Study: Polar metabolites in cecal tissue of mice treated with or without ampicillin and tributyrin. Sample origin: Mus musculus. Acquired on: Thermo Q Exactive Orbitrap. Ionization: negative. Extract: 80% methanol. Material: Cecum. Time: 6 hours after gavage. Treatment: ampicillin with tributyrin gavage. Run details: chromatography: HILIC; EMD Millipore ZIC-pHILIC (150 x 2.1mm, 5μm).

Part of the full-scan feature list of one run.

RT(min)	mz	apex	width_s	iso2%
17.95	165.040	3.1e5	33	-
17.95	289.068	2.1e5	16	5
17.95	170.991	2.0e5	25	-
17.95	149.009	7.5e4	19	-
17.95	146.961	6.5e4	84	-
17.95	61.008	3.8e4	12	-
17.95	100.988	3.7e4	8	-
17.99	116.929	6.4e4	62	-
17.99	230.997	4.4e4	19	-
18.02	229.047	1.3e5	14	-
18.02	190.036	1.1e5	14	-
18.05	247.057	1.4e5	17	-
18.05	95.025	4.2e4	114	-
18.08	259.013	3.2e5	15	5
18.08	246.992	2.8e5	19	-
18.08	122.025	1.5e5	94	-
18.08	338.066	6.0e4	15	-
18.08	71.014	5.6e4	52	-
18.08	205.035	4.6e4	25	-
18.08	100.988	3.6e4	11	-
18.12	168.981	2.4e5	15	-
18.12	150.983	5.0e4	108	-
18.12	118.966	4.0e4	65	-
18.12	497.115	1.8e5	25	5
18.12	731.105	8.3e4	9	-
18.12	753.086	3.8e4	9	-
18.15	236.023	3.7e5	11	6
18.15	112.052	2.9e5	21	-
18.15	218.013	3.8e4	11	-
18.15	588.075	2.5e5	15	5
18.15	769.060	1.0e5	11	21
18.15	709.122	1.0e5	11	13
18.15	655.111	5.8e4	9	-
18.15	693.065	4.5e4	11	-
18.15	456.136	4.0e4	15	-
18.15	791.041	3.9e4	9	-
18.18	153.000	4.3e4	38	-
18.18	61.008	3.7e4	11	-
18.18	671.083	2.4e5	11	15
18.18	747.078	1.6e5	11	20
18.18	807.015	6.8e4	11	25
18.21	73.001	5.0e4	7	-
18.21	275.088	4.2e4	9	-
18.21	709.039	1.3e5	11	28
18.21	785.033	1.3e5	11	26
18.21	822.989	7.6e4	11	38
18.21	610.114	3.7e4	17	-
18.21	844.971	3.7e4	11	-
18.24	261.073	6.3e4	9	-
18.24	698.048	4.6e4	9	-
18.24	699.048	4.2e4	7	-
18.27	195.051	1.7e5	42	-
18.27	100.965	1.1e5	7	-
18.27	306.067	6.8e4	15	-
18.28	725.013	3.3e5	13	32
18.28	482.961	2.8e5	19	4
18.28	706.035	7.6e4	7	-
18.28	860.944	5.3e4	11	-
18.28	667.064	4.4e4	15	-
18.28	755.023	4.3e4	9	-
18.28	520.917	3.8e4	23	-
18.28	736.044	3.7e4	9	-
18.28	725.514	3.6e4	9	29
18.30	239.140	4.7e4	119	-
18.30	307.151	4.7e4	9	-
18.31	808.974	8.4e4	11	35
18.31	762.969	4.0e4	11	50
18.33	170.021	1.1e5	21	-
18.34	554.124	4.6e4	17	8
18.36	324.047	6.5e4	8	-
18.36	112.017	3.9e4	119	-
18.36	154.062	3.8e4	42	-
18.40	343.025	5.4e4	8	-
18.40	60.977	3.8e4	19	-
18.43	106.041	3.0e5	8	-
18.43	107.036	1.1e5	8	-
18.43	110.036	4.5e4	14	-
18.43	145.051	3.9e4	75	-
18.43	136.052	3.6e4	25	-
18.43	134.036	3.6e4	6	-
18.46	112.052	2.7e5	19	-
18.50	98.956	1.8e5	16	-
18.50	134.916	4.9e4	14	-
18.53	72.970	1.9e5	31	-
18.53	180.921	1.5e5	16	-
18.53	160.949	1.3e5	31	-
18.53	131.083	1.2e5	21	-
18.53	180.931	9.6e4	58	-
18.53	302.839	8.0e4	18	-
18.53	125.900	3.7e4	33	-
18.53	458.735	3.7e4	27	-
18.56	322.838	1.3e5	21	-
18.57	572.707	4.4e4	25	-
18.59	131.961	3.9e4	23	-
18.60	518.756	8.0e4	25	43
18.60	488.746	7.3e4	27	-
18.60	460.751	4.4e4	27	-
18.60	686.679	4.1e4	27	56
18.62	238.877	2.9e5	23	-
18.62	352.849	5.9e4	21	-
18.62	238.859	3.8e4	19	-
18.63	602.718	6.9e4	25	46
18.63	490.761	5.9e4	27	48
18.63	520.772	3.6e4	27	46
18.66	350.833	2.1e5	19	-
18.66	236.861	1.3e5	23	-
18.66	212.921	1.2e5	21	-
18.66	73.001	1.1e5	6	-
18.66	312.937	7.8e4	17	-
18.66	320.822	7.2e4	19	-
18.66	240.875	6.2e4	23	-
18.66	352.831	5.3e4	19	-
18.66	270.885	5.2e4	19	-
18.66	129.007	4.9e4	12	-
18.66	118.958	4.3e4	25	-
18.69	268.887	2.3e5	19	-
18.69	268.870	1.4e5	21	-
18.69	296.882	8.9e4	19	-
18.69	154.915	5.2e4	23	-
18.69	118.931	4.8e4	29	-
18.69	198.905	4.6e4	23	-
18.72	144.954	3.7e5	27	-
18.72	182.910	1.1e5	23	-
18.72	102.963	8.4e4	31	-
18.72	184.926	8.2e4	25	-
18.72	282.866	5.3e4	25	-
18.72	125.979	5.1e4	29	-
18.72	97.984	4.1e4	33	-
18.75	139.976	2.0e5	33	-
18.76	502.782	4.4e4	12	-
18.76	472.771	4.1e4	12	-
18.76	586.744	3.8e4	12	-
18.79	252.913	1.6e5	14	-
18.79	94.981	8.1e4	79	-
18.79	117.056	4.2e4	129	-
18.82	100.986	2.1e5	8	-
18.82	334.859	1.2e5	14	-
18.82	220.887	9.3e4	14	-
18.82	306.864	8.4e4	14	-
18.82	280.908	5.6e4	16	-
18.82	146.961	3.8e4	17	-
18.82	458.813	4.0e4	12	-
18.82	486.808	4.0e4	12	-
18.82	456.798	3.8e4	12	-
18.85	222.903	2.3e5	14	-
18.85	168.952	1.4e5	17	-
18.85	252.896	8.1e4	14	-
18.85	320.901	7.2e4	12	-
18.85	336.875	4.1e4	12	-
18.85	224.901	3.9e4	10	-
18.88	73.000	2.3e5	19	-
18.88	318.885	1.7e5	12	-
18.88	196.947	1.4e5	16	-
18.88	166.936	1.3e5	15	-
18.88	290.890	1.3e5	12	-
18.88	106.041	1.2e5	8	-
18.88	138.942	8.1e4	15	-
18.88	166.054	6.1e4	37	-
18.88	288.875	6.0e4	12	-
18.88	184.947	5.1e4	15	-
18.88	296.963	5.0e4	16	-
18.88	348.896	4.3e4	10	-
18.89	440.824	5.0e4	10	-
18.89	538.822	4.6e4	10	-
18.89	470.834	4.4e4	10	22
18.89	442.839	4.2e4	10	-
18.92	206.929	3.7e5	15	-
18.92	236.939	2.4e5	15	-
18.92	264.934	2.2e5	14	-
18.92	204.913	1.3e5	15	-
18.92	356.862	4.8e4	12	-
18.92	358.877	4.1e4	12	-
18.92	386.872	4.1e4	8	-
18.92	116.072	4.0e4	21	-
18.92	213.002	3.7e4	35	-
18.92	454.861	6.4e4	12	15
18.92	484.871	3.8e4	10	17
18.95	302.911	2.7e5	13	-
18.95	304.927	1.3e5	15	-
18.95	272.901	1.1e5	15	-
18.95	370.899	9.7e4	13	-
18.95	342.904	8.1e4	15	-
18.95	340.888	7.1e4	15	-
18.95	258.992	6.6e4	23	-
18.95	244.906	5.3e4	12	-
18.95	400.909	5.1e4	12	-
18.95	522.848	7.2e4	12	15
18.95	590.835	5.1e4	12	-
18.95	464.842	4.4e4	12	-
18.95	492.837	4.0e4	12	-
18.95	494.853	3.9e4	12	-
18.98	274.916	2.2e5	15	-
18.98	236.922	7.4e4	15	-
18.98	68.996	6.0e4	12	-
18.98	312.893	5.6e4	12	-
18.98	154.087	4.8e4	129	-
18.98	112.830	4.4e4	8	-
18.99	438.887	9.5e4	13	7
18.99	468.897	7.1e4	15	10
18.99	440.902	6.1e4	15	-
19.01	332.922	9.3e4	15	-
19.01	408.875	4.2e4	10	-
19.01	372.914	4.0e4	10	-
19.01	235.927	3.9e4	15	-
19.02	506.874	1.2e5	13	7
19.02	574.861	1.0e5	13	7
19.02	478.879	8.2e4	15	-
19.02	448.868	7.8e4	15	8
19.02	476.863	7.7e4	13	7
19.02	446.853	6.5e4	13	7
19.02	546.867	6.0e4	13	-
19.02	544.851	5.8e4	13	-
19.02	642.850	5.5e4	15	-
19.02	516.856	5.0e4	13	-
19.02	514.840	4.8e4	13	-
19.02	536.884	4.5e4	15	9
19.02	612.838	3.8e4	13	-
19.02	614.855	3.8e4	13	-
19.04	73.001	2.7e5	6	-
19.04	128.981	2.5e5	31	-
19.04	102.957	1.6e5	29	-
19.04	140.978	9.0e4	27	-
19.04	127.015	7.8e4	538	-
19.04	250.965	4.2e4	13	-
19.08	166.957	9.9e4	23	-
19.08	280.989	5.3e4	29	-
19.11	326.930	3.3e5	19	-
19.11	356.940	2.1e5	19	-
19.11	384.935	1.8e5	21	-
19.11	113.024	1.7e5	25	-
19.11	422.912	8.3e4	17	-
19.11	394.917	8.2e4	19	-
19.11	424.928	7.5e4	17	-
19.11	86.995	7.1e4	29	-
19.11	104.954	5.7e4	29	-
19.11	241.083	5.7e4	596	-
19.11	184.968	5.2e4	25	-
19.11	157.012	4.4e4	12	-
19.11	113.981	3.6e4	13	-
19.11	588.898	3.9e4	21	-
19.14	354.925	3.3e5	19	-
19.14	106.041	2.6e5	8	-
19.14	392.902	9.8e4	17	-
19.14	68.996	8.2e4	10	-
19.14	206.950	6.9e4	23	-
19.14	254.926	6.4e4	21	-
19.15	490.900	3.5e5	19	-
19.15	452.923	2.9e5	17	3
19.15	558.887	2.6e5	23	-
19.15	462.905	2.3e5	19	3
19.15	460.889	2.1e5	19	-
19.15	520.910	1.8e5	19	4
19.15	530.893	1.6e5	23	4
19.15	626.875	1.5e5	29	5
19.15	528.877	1.4e5	27	-
19.15	500.882	1.2e5	21	4
19.15	492.916	9.7e4	19	5
19.15	598.880	8.5e4	29	-
19.15	694.863	7.8e4	31	-
19.15	568.870	7.8e4	29	-
19.15	470.871	7.2e4	21	-
19.15	468.856	5.3e4	21	-
19.15	538.859	5.3e4	31	-
19.15	604.831	4.1e4	33	-
19.15	606.847	3.8e4	31	-
19.17	256.927	3.5e5	21	-
19.17	324.914	3.0e5	19	-
19.17	150.962	2.8e5	25	-
19.17	122.968	2.7e5	27	-
19.17	188.939	2.2e5	23	-
19.17	112.946	1.3e5	27	-
19.17	364.907	8.5e4	19	-
19.17	362.891	6.0e4	19	-
19.17	287.941	5.7e4	17	-
19.18	498.866	1.1e5	25	-
19.18	596.864	8.9e4	31	-
19.18	566.854	8.7e4	31	-
19.18	664.852	5.5e4	31	-
19.18	634.841	5.4e4	31	-
19.18	536.843	5.1e4	31	-
19.18	666.868	4.2e4	31	-
19.18	636.857	4.0e4	31	-
19.20	80.012	2.8e5	33	-
19.20	162.960	1.8e5	23	-
19.20	228.932	1.6e5	19	-
19.20	296.919	1.4e5	23	-
19.20	124.983	5.7e4	19	-
19.21	762.850	4.5e4	31	-
19.21	732.840	4.2e4	29	-
19.23	73.001	2.5e5	13	-
19.23	168.973	2.1e5	27	-
19.23	213.086	1.3e5	23	-
19.23	85.994	9.5e4	29	-
19.23	68.996	6.1e4	8	-
19.23	294.904	5.9e4	21	-
19.23	153.112	5.6e4	23	-
19.23	232.944	4.8e4	25	-
19.23	221.969	4.2e4	23	-
19.30	73.001	1.7e5	8	-
19.30	144.975	8.7e4	35	-
19.31	800.828	3.9e4	27	-
19.33	228.071	7.8e4	718	-
19.34	672.818	3.6e4	29	-
19.37	824.725	3.9e4	29	-
19.37	702.829	3.7e4	29	-
19.46	104.035	3.7e4	53	-
19.46	125.900	3.6e4	29	-
19.56	131.083	1.1e5	21	-
19.56	145.014	3.7e4	33	-
19.59	106.041	1.7e5	18	-
19.59	129.014	4.9e4	376	-
19.62	183.113	1.5e5	23	-
19.62	60.977	4.1e4	51	-
19.65	241.092	1.5e5	27	-
19.65	170.021	1.3e5	198	-
19.65	85.030	5.0e4	73	-
19.66	579.028	3.4e5	18	7
19.69	62.997	1.4e5	342	-
19.69	73.000	8.2e4	81	-
19.69	147.030	7.5e4	87	-
19.69	172.958	4.9e4	308	-
19.69	61.008	4.6e4	16	-
19.69	601.010	5.0e4	16	10
19.69	622.992	3.9e4	16	-
19.72	170.997	4.3e4	53	-
19.75	195.051	1.0e5	37	-
19.75	323.146	3.8e4	20	-
19.79	103.999	1.3e5	77	-
19.79	133.014	9.8e4	25	-
19.79	97.012	4.4e4	24	-
19.85	322.914	3.8e4	53	-
19.95	254.926	7.8e4	150	-
19.95	238.870	4.8e4	26	-
19.95	146.966	4.1e4	442	-
19.95	234.872	4.0e4	26	-
19.98	237.871	5.0e4	24	-
20.02	240.871	6.6e4	28	-
20.05	124.007	4.7e4	76	-
20.11	106.041	2.7e5	8	-
20.11	107.036	7.3e4	8	-
20.15	109.041	1.5e5	28	-
20.15	133.014	8.1e4	91	-
20.25	129.056	6.0e4	587	-
20.31	164.960	1.2e5	20	-
20.31	143.916	8.3e4	34	-
20.31	270.900	4.0e4	156	-
20.31	60.977	3.6e4	38	-
20.35	232.944	4.7e4	184	-
20.44	234.924	5.9e4	232	-
20.51	104.035	3.9e4	377	-
20.51	61.008	3.6e4	16	-
20.54	195.906	8.2e4	109	-
20.54	115.040	7.7e4	38	-
20.61	143.916	9.8e4	166	-
20.61	114.934	8.4e4	111	-
20.61	134.895	7.1e4	89	-
20.64	106.041	3.4e5	8	-
20.64	109.041	2.0e5	89	-
20.64	117.929	1.9e5	83	-
20.64	107.036	1.2e5	8	-
20.64	209.009	6.0e4	18	-
20.64	145.051	4.6e4	16	-
20.64	92.026	3.8e4	16	-
20.68	118.927	5.2e4	127	-
20.77	107.036	5.4e4	8	-
20.81	112.052	1.3e5	48	-
20.81	103.999	1.1e5	129	-
20.84	164.957	2.2e5	267	-
20.84	61.008	3.9e4	20	-
20.87	73.001	7.6e4	10	-
21.01	129.019	9.4e4	387	-
21.04	73.001	7.7e4	6	-
21.07	206.929	4.1e4	192	-
21.10	146.961	1.1e5	91	-
21.20	94.981	1.1e5	186	-
21.20	154.087	4.8e4	446	-
21.27	117.929	1.3e5	151	-
21.27	106.041	1.1e5	10	-
21.53	73.001	7.4e4	12	-
21.63	115.040	8.8e4	48	-
21.73	112.937	1.2e5	18	-
21.83	73.001	7.2e4	8	-
21.93	73.000	7.3e4	10	-
21.96	112.052	1.2e5	196	-
22.06	73.001	7.4e4	26	-
22.13	107.036	4.2e4	8	-
22.13	61.008	3.8e4	16	-
22.16	116.035	8.4e4	73	-
22.23	165.019	1.6e5	452	-
22.26	119.035	3.7e4	290	-
22.43	109.041	2.0e5	57	-
22.43	107.036	6.6e4	8	-
22.46	121.030	9.2e4	161	-
22.53	73.001	7.3e4	51	-
22.53	238.892	4.9e4	20	-
22.53	61.008	3.8e4	18	-
22.59	115.040	9.3e4	153	-
22.59	94.981	9.1e4	16	-
22.62	61.008	3.8e4	8	-
22.72	60.977	3.7e4	24	-
